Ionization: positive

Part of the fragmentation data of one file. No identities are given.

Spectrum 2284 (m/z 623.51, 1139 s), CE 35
235.13;56
263.13;73
326.23;76
332.15;113
343.54;57
344.16;245
350.18;60
361.39;48
403.17;88
431.18;139
434.98;61
494.98;82
605.47;485
606.42;999

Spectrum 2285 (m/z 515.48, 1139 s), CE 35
175.04;352
225.00;74
242.08;245
257.00;518
271.27;162
274.23;126
341.15;204
364.94;124
385.16;91
387.01;104
441.04;111
473.48;58
497.40;317
498.41;999

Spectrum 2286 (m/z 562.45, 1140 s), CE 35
413.25;14
434.14;15
435.04;22
448.87;12
480.41;21
489.66;45
498.44;24
544.87;203
545.65;15
553.75;999
554.50;33

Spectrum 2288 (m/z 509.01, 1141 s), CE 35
215.00;15
307.05;21
345.03;58
358.99;17
380.94;57
434.88;999
490.57;17
491.59;27
500.10;45

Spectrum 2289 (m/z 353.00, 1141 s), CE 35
201.94;107
224.79;999
225.79;162
226.95;293
229.04;133
242.78;254
243.99;112
244.77;212
262.95;121
278.97;133
288.93;421
296.26;116
296.95;648
334.62;222

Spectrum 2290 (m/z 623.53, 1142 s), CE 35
235.17;65
257.18;50
263.10;97
274.26;59
326.38;69
332.20;134
344.20;255
350.23;81
403.33;82
431.17;142
434.98;55
495.09;95
605.46;502
606.47;999

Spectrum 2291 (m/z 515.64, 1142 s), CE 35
175.07;358
225.17;86
242.12;281
257.12;473
271.14;185
274.23;148
341.23;178
365.07;112
382.33;84
387.06;83
441.06;122
497.37;305
498.48;999
499.45;186

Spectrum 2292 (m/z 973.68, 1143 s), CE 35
674.08;165
678.60;101
725.52;119
802.05;112
802.73;300
845.03;160
847.02;170
852.04;257
907.85;325
909.70;220
955.12;999
956.02;134
962.52;143
963.93;342

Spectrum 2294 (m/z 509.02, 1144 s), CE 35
214.79;20
296.91;12
307.04;27
345.11;72
358.90;17
380.96;68
398.67;18
434.84;999
444.76;11
490.52;15
491.25;20
492.05;11
500.24;44
500.94;11

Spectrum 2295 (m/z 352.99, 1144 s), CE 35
201.88;100
224.73;999
225.80;136
226.81;273
242.71;211
244.71;186
278.74;121
288.48;98
289.13;272
296.89;644
314.84;95
334.78;180
342.67;76
343.79;82

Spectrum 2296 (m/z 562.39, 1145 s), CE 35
413.49;14
434.10;17
435.05;19
448.91;10
471.50;10
480.36;21
489.64;43
497.76;15
498.47;20
544.86;224
553.73;999
554.58;27

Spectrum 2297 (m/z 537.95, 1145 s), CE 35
281.11;259
281.98;249
283.20;128
299.00;335
299.80;238
300.75;187
352.97;126
409.94;455
464.01;159
474.92;160
477.18;142
519.44;743
520.18;999
520.98;306

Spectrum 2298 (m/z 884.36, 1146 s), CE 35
698.76;118
734.08;122
755.36;70
756.14;270
763.69;70
791.87;156
809.74;300
810.59;999
819.77;89
820.85;95
828.02;79
865.99;128
866.68;68
868.59;52

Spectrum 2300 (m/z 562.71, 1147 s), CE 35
413.61;14
435.20;24
449.19;15
480.41;20
489.33;20
489.95;18
498.62;25
545.01;211
553.74;999
554.56;95

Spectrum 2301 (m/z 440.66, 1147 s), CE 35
228.89;975
246.71;329
289.95;456
291.09;608
311.94;439
313.10;751
347.98;543
348.96;999
373.00;535
394.87;344
399.89;299
422.24;360
431.14;419
432.04;274

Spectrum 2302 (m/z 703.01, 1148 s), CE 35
307.09;343
435.09;391
552.91;162
558.02;95
575.02;999
592.68;86
628.84;237
638.65;62
642.98;103
684.67;279
685.65;115
693.75;121
694.45;71
702.77;83

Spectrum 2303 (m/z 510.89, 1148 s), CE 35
307.02;264
325.94;125
345.01;364
346.96;122
360.74;158
382.88;575
400.68;157
418.87;101
434.93;212
436.15;754
436.98;999
493.18;360
501.72;379
502.58;127

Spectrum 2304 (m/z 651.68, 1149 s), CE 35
364.26;69
466.96;48
502.09;50
516.17;55
522.91;99
524.04;101
560.09;59
606.60;99
607.55;186
608.48;58
633.39;706
634.37;999
635.43;228
642.79;68

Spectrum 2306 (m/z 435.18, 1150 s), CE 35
307.04;999
308.86;15
326.67;14
360.83;20
378.88;21

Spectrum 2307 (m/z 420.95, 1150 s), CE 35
307.00;589
331.01;520
345.15;354
346.01;386
347.17;446
360.87;226
363.03;262
364.88;327
378.21;342
392.43;225
393.20;295
403.23;532
411.41;999
421.02;236

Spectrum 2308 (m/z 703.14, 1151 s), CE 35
307.17;398
434.90;732
518.02;86
552.99;173
558.27;147
574.56;101
575.29;999
628.90;193
638.36;94
639.11;110
684.65;190
685.53;94
693.84;316
694.72;74

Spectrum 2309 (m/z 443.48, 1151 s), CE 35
292.97;424
307.05;594
314.88;999
315.99;306
329.07;902
332.74;321
350.97;727
368.97;646
378.98;528
398.33;359
406.77;274
425.08;682
426.02;672
435.00;278

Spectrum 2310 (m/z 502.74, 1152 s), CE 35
307.08;345
355.01;420
372.85;999
374.16;147
375.09;438
382.03;137
392.69;437
428.11;184
428.89;434
438.84;196
446.97;131
458.33;139
484.35;362
485.40;251

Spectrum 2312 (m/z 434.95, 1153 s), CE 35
306.93;999
308.89;13
324.73;10
360.81;22
378.83;12

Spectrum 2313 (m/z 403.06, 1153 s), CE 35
257.06;250
272.85;490
275.00;274
282.96;410
324.87;259
328.88;950
338.91;999
345.09;482
346.18;299
374.84;358
384.90;859
393.55;403
394.61;389
402.79;351

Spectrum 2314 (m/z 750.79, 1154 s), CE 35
555.07;28
600.93;999
605.20;27
618.80;31
622.15;43
622.86;194
675.56;52
676.82;73
686.44;53
690.37;30
731.94;54
732.90;44
733.52;41
741.18;35

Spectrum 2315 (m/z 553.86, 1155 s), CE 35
340.31;104
404.44;144
413.25;428
425.86;167
439.92;90
471.29;140
478.86;105
489.49;80
490.10;106
493.24;163
535.53;138
536.25;209
544.83;999
545.50;169

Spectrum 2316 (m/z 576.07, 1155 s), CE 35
290.16;101
306.95;999
308.10;905
390.81;646
426.03;71
448.06;180
501.86;68
511.66;82
557.27;91
558.12;468
559.09;369
566.66;121
567.35;75
567.98;76

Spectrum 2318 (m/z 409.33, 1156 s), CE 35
146.95;89
207.93;118
280.88;95
294.29;991
299.92;113
340.75;94
345.32;170
346.06;152
351.26;89
351.95;999
364.00;116
391.09;191
392.21;184
400.40;118

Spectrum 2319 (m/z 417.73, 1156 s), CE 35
174.99;999
176.13;551
231.88;330
249.59;248
254.23;209
255.31;238
288.87;415
342.96;389
345.04;279
348.81;228
353.93;418
357.13;183
399.24;377
400.32;531

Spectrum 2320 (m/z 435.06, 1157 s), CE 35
307.06;999
308.94;11
326.70;11
360.82;26
378.86;15

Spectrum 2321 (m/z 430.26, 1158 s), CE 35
244.88;999
300.15;444
302.12;535
342.04;738
345.01;764
345.94;437
355.17;413
355.92;946
359.11;581
359.80;873
366.71;399
412.24;503
413.07;545
421.04;527

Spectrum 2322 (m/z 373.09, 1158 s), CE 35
188.00;26
242.81;999
243.98;44
244.91;40
260.57;268
262.80;18
288.90;21
298.98;27
315.10;21
316.98;45
328.12;30
345.86;25
354.99;59
372.92;240

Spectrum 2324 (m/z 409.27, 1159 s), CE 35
207.80;146
294.26;821
335.01;92
345.04;170
345.97;242
348.87;86
350.02;99
351.90;999
352.89;94
365.18;97
391.09;147
392.13;225
394.55;98
400.02;107

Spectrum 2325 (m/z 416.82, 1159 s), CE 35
158.06;43
174.96;999
204.78;53
214.87;42
237.27;44
242.19;42
249.99;60
254.08;222
345.04;50
346.35;36
356.42;33
363.16;104
398.32;123
399.30;245

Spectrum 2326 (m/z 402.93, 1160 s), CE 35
273.00;385
282.03;615
282.98;556
328.99;962
338.19;450
338.97;999
341.99;363
345.03;592
360.72;450
374.77;575
384.14;395
385.12;929
387.90;379
393.82;512

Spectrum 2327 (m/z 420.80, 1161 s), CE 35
207.82;999
291.95;195
307.04;418
345.13;200
346.02;295
346.93;177
356.34;200
357.47;175
363.18;167
375.77;148
378.40;326
402.20;341
403.07;196
411.35;489

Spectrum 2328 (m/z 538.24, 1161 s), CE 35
281.09;184
283.13;172
298.92;175
299.96;152
300.95;216
352.94;116
410.01;351
410.91;121
463.93;175
475.11;162
477.56;144
519.51;646
520.82;999
529.34;140

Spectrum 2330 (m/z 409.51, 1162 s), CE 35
207.96;123
280.80;132
294.18;491
299.85;105
335.05;138
345.18;189
346.01;241
347.00;136
351.93;999
352.97;138
354.91;114
391.30;300
400.04;105
400.75;154

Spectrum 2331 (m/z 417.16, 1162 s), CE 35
157.90;62
175.01;999
204.88;86
214.89;56
232.08;42
237.22;54
242.20;58
254.28;264
343.11;44
344.96;63
353.87;69
363.36;160
398.28;111
399.32;264

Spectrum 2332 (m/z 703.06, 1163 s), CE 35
307.11;511
434.96;669
552.85;181
558.23;224
574.48;264
575.10;999
575.88;143
628.82;250
638.77;263
639.82;130
658.56;169
684.75;650
685.65;163
693.62;283

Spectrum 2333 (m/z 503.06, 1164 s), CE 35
306.96;999
318.01;183
352.98;116
354.91;381
372.87;642
374.27;100
374.94;342
392.67;342
428.91;407
438.82;155
484.45;230
485.34;260
486.22;94
493.83;151

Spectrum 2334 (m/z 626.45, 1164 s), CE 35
476.11;305
476.96;206
498.21;476
498.91;369
553.49;808
554.23;496
558.59;234
562.28;676
581.51;264
607.71;727
608.46;999
609.43;460
616.95;263
617.72;429

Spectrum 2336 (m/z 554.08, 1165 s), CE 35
227.08;76
325.26;49
340.46;85
355.17;74
404.49;137
413.53;380
425.95;135
439.77;45
471.41;101
490.03;175
493.35;141
535.28;57
536.28;169
545.11;999

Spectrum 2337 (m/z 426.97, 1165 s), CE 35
214.91;999
232.58;329
240.79;218
241.84;115
297.08;115
298.96;357
307.09;270
316.91;109
344.98;887
352.99;92
382.23;97
408.25;128
409.05;276
417.76;99

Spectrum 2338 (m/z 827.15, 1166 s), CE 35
527.01;123
571.05;100
631.01;175
641.71;105
652.76;109
661.08;99
676.92;449
698.80;999
734.64;112
752.02;247
752.67;696
763.93;132
809.30;132
817.69;115

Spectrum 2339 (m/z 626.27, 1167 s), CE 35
345.16;129
475.96;209
498.01;291
498.93;172
544.81;192
551.87;153
553.40;726
554.10;172
562.56;593
607.74;701
608.48;999
609.26;293
617.33;339
618.04;264

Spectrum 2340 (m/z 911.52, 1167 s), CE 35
716.25;312
720.66;167
761.34;972
782.92;999
783.74;533
784.45;210
823.66;193
836.13;297
837.47;365
838.48;425
848.42;293
867.87;302
884.34;169
903.13;285

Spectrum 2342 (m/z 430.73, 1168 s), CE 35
218.94;205
244.90;381
302.09;343
342.02;380
344.98;213
345.97;201
355.08;643
356.13;999
358.91;276
359.77;605
360.76;255
372.98;220
412.15;373
413.16;338

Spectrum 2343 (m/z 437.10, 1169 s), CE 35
294.25;16
307.07;15
309.08;194
345.04;999
362.83;40
391.13;11
408.67;27
418.97;17

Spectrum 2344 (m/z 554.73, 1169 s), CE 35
340.51;70
404.30;103
405.15;64
413.41;306
414.05;160
426.22;129
427.06;69
449.14;64
471.40;88
489.82;69
490.78;113
536.21;128
545.10;999
546.05;137

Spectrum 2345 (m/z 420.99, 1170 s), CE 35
208.91;356
270.86;421
293.02;396
307.06;750
330.37;455
331.07;559
345.01;717
364.80;394
376.94;549
392.85;355
402.19;671
403.13;599
411.33;585
412.05;999

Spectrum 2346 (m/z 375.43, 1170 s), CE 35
223.94;277
237.88;68
239.99;110
241.89;143
249.12;183
269.80;191
283.04;115
301.04;97
307.11;999
311.05;840
328.71;127
330.01;164
331.01;79
346.92;85

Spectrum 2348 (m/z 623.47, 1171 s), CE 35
235.21;65
263.10;90
326.23;85
332.17;119
344.28;313
350.35;76
361.31;47
403.15;101
431.36;130
434.94;60
495.03;89
604.86;51
605.47;425
606.50;999

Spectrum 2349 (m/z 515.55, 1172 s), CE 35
175.01;339
241.99;244
257.12;478
271.17;166
274.26;111
341.17;164
364.94;100
368.27;76
382.37;69
385.38;67
441.09;74
497.47;245
498.45;999
499.42;85

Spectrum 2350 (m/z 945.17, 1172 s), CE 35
689.14;268
778.80;551
780.93;234
794.94;60
816.91;999
852.72;52
861.86;68
864.38;82
871.17;72
873.77;55
877.92;49
926.57;77
927.39;142
929.49;53

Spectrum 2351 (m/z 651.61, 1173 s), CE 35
363.23;58
364.26;66
523.27;70
524.01;55
558.99;60
560.08;63
576.91;44
606.55;78
607.46;156
608.51;65
632.79;50
633.43;633
634.37;999
635.43;221

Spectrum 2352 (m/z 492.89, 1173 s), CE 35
307.05;999
307.99;121
342.83;131
345.03;97
362.84;121
364.13;328
365.06;462
372.93;117
382.90;93
400.96;90
418.91;406
428.81;125
474.36;97
475.23;138

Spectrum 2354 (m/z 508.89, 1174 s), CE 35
214.93;19
296.94;10
307.11;27
345.04;58
358.95;22
381.03;67
434.90;999
444.49;11
490.62;13
491.32;15
499.84;20
500.56;26

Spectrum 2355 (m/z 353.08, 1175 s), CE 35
201.90;152
215.81;102
218.96;120
224.83;999
225.87;151
226.98;344
242.75;215
244.77;263
262.78;105
279.04;179
288.98;540
296.72;790
334.86;284
342.79;109

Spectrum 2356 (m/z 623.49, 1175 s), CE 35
234.98;72
263.07;100
274.37;49
307.02;50
326.21;71
332.22;126
344.21;279
350.18;68
403.20;88
431.16;150
434.99;56
495.01;93
605.46;525
606.38;999

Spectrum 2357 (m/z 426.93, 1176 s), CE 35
214.80;897
232.80;327
240.85;662
242.00;141
296.91;169
298.03;233
298.91;430
306.92;407
344.98;999
381.61;112
382.48;120
408.17;206
409.20;339
418.03;159

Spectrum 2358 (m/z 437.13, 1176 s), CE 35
294.28;16
307.15;21
309.01;216
344.90;999
361.86;12
362.82;35
408.85;22

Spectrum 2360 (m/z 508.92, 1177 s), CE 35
215.02;19
307.10;27
345.09;48
358.98;18
380.89;66
398.66;16
434.89;999
491.06;21
499.72;19
500.48;28

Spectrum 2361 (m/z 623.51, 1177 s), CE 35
235.24;62
263.03;111
307.03;68
326.17;74
332.18;115
344.29;240
350.34;59
361.24;55
403.11;91
431.21;154
434.87;94
495.05;130
605.43;518
606.47;999

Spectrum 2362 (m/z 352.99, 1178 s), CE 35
201.84;167
224.86;999
225.91;195
226.98;247
242.75;326
244.48;339
262.90;117
278.94;110
288.94;391
295.95;88
296.81;630
334.83;336
336.01;89
342.66;102

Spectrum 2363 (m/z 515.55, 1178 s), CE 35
175.06;330
224.99;84
242.02;260
257.09;465
271.17;145
274.24;94
341.15;144
364.89;85
368.17;61
385.27;69
387.08;64
497.32;230
498.42;999
499.36;64

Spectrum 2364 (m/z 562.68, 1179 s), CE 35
299.10;14
413.62;24
434.06;13
435.13;42
449.05;17
480.60;39
489.68;61
490.58;14
498.36;38
498.98;17
544.80;235
545.55;71
553.43;569
554.13;999

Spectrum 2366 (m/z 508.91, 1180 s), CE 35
214.86;14
307.11;23
345.11;60
359.03;17
381.02;70
398.80;19
434.86;999
491.01;23
500.06;46

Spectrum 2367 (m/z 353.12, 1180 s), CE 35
202.02;144
215.97;156
224.79;999
225.83;251
226.86;401
229.96;126
242.88;284
244.27;231
244.99;163
278.79;164
288.91;650
296.01;308
296.91;974
335.01;294

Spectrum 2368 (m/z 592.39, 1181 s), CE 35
321.32;120
355.32;167
390.24;142
408.42;519
428.25;202
442.07;167
464.21;272
464.96;321
521.33;130
527.80;182
550.49;128
574.31;999
582.87;380
583.62;999

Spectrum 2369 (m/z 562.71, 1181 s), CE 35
299.23;12
413.23;23
434.08;12
435.13;38
449.13;18
471.54;12
480.67;36
489.69;57
490.59;10
498.63;35
544.51;64
545.15;232
553.42;540
554.06;999

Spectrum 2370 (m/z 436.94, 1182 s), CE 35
207.87;11
294.33;15
307.07;17
308.26;39
309.07;192
344.91;999
362.11;12
362.92;32
390.95;16
408.48;25

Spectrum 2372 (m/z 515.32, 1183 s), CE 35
175.07;318
225.05;87
242.01;273
257.10;534
271.19;180
274.26;118
341.23;139
364.97;107
368.23;76
385.23;76
386.95;85
440.95;86
497.38;274
498.39;999

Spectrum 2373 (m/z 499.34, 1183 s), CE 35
313.95;62
349.06;75
371.01;188
388.82;43
406.93;27
424.95;100
430.72;31
435.20;50
435.93;90
438.97;38
480.98;109
482.29;34
489.80;853
490.56;999

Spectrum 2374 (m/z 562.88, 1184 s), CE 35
413.17;18
435.08;32
449.23;16
480.67;24
489.29;18
490.20;29
498.45;23
499.07;10
544.88;142
545.50;63
553.84;999
554.53;160

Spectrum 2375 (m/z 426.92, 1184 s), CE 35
214.92;999
232.52;372
240.79;949
241.84;121
258.80;186
296.98;121
297.89;275
298.95;397
306.99;335
344.98;970
353.01;97
382.30;146
408.22;218
408.97;184

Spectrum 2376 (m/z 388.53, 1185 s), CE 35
257.93;324
260.03;358
261.02;309
277.93;385
307.03;232
314.85;999
324.77;341
328.90;904
330.80;123
332.81;221
370.17;255
370.99;263
374.22;162
379.42;127

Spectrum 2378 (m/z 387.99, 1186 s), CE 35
237.88;320
243.87;301
257.94;931
260.07;718
277.83;999
303.01;356
313.29;422
314.09;333
323.75;352
325.03;777
342.73;730
370.25;795
371.08;295
378.60;497

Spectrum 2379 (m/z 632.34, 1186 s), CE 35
445.30;259
481.95;541
482.99;310
503.28;579
504.18;953
504.95;416
557.82;579
568.76;380
571.38;643
572.28;631
587.49;230
614.23;999
615.08;777
622.65;303

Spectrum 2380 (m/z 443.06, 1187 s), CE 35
293.01;628
307.09;338
314.98;999
329.16;721
332.80;591
350.96;593
369.03;721
378.99;407
406.90;225
424.39;268
425.03;821
426.06;657
433.94;358
442.82;342

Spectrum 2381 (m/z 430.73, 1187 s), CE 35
244.81;382
302.01;262
303.10;333
320.83;266
342.00;359
345.10;225
355.07;472
356.06;999
359.90;620
364.64;341
366.29;226
412.33;334
413.24;298
421.36;406

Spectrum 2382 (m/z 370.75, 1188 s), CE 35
220.85;78
242.28;86
242.94;999
259.93;49
260.67;268
268.93;115
296.84;87
306.99;503
308.07;83
311.12;85
314.98;97
353.00;68
353.96;86
371.09;47

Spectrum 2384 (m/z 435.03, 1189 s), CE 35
306.98;999
308.99;11
326.61;12
360.73;20
378.69;21

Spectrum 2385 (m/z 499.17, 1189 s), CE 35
313.85;30
348.91;46
370.82;129
388.59;66
406.52;17
424.93;56
434.88;18
435.85;61
438.82;18
480.29;16
481.14;60
482.19;22
489.74;999
490.51;483

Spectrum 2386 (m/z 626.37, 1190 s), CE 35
344.34;109
475.97;157
497.99;125
499.02;152
515.75;97
551.71;130
553.37;416
554.00;159
561.99;106
562.68;338
607.51;333
608.46;999
609.35;155
617.40;369

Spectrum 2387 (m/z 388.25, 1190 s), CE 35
258.05;593
259.98;312
260.87;278
277.79;576
314.61;999
324.89;588
329.10;314
330.89;276
342.74;374
359.99;357
360.88;392
362.19;305
370.01;594
371.03;489

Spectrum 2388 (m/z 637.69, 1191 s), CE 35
452.85;999
470.52;815
509.03;377
510.02;932
514.87;224
545.94;211
562.83;417
569.05;212
573.29;311
593.09;235
619.15;743
619.99;860
628.56;639
637.57;353

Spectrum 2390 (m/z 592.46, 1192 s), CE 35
234.07;153
321.25;210
341.20;97
355.33;171
373.21;82
390.32;95
408.32;547
410.32;116
428.30;212
446.30;119
521.45;102
574.35;999
583.10;183
583.75;269

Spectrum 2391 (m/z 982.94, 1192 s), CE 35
613.85;103
756.65;84
808.86;189
810.06;394
833.00;204
854.72;999
855.76;88
872.42;99
902.08;89
907.93;163
908.67;122
919.45;119
925.91;136
964.73;411

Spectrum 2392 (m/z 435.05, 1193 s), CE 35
307.04;999
360.82;21
378.73;17
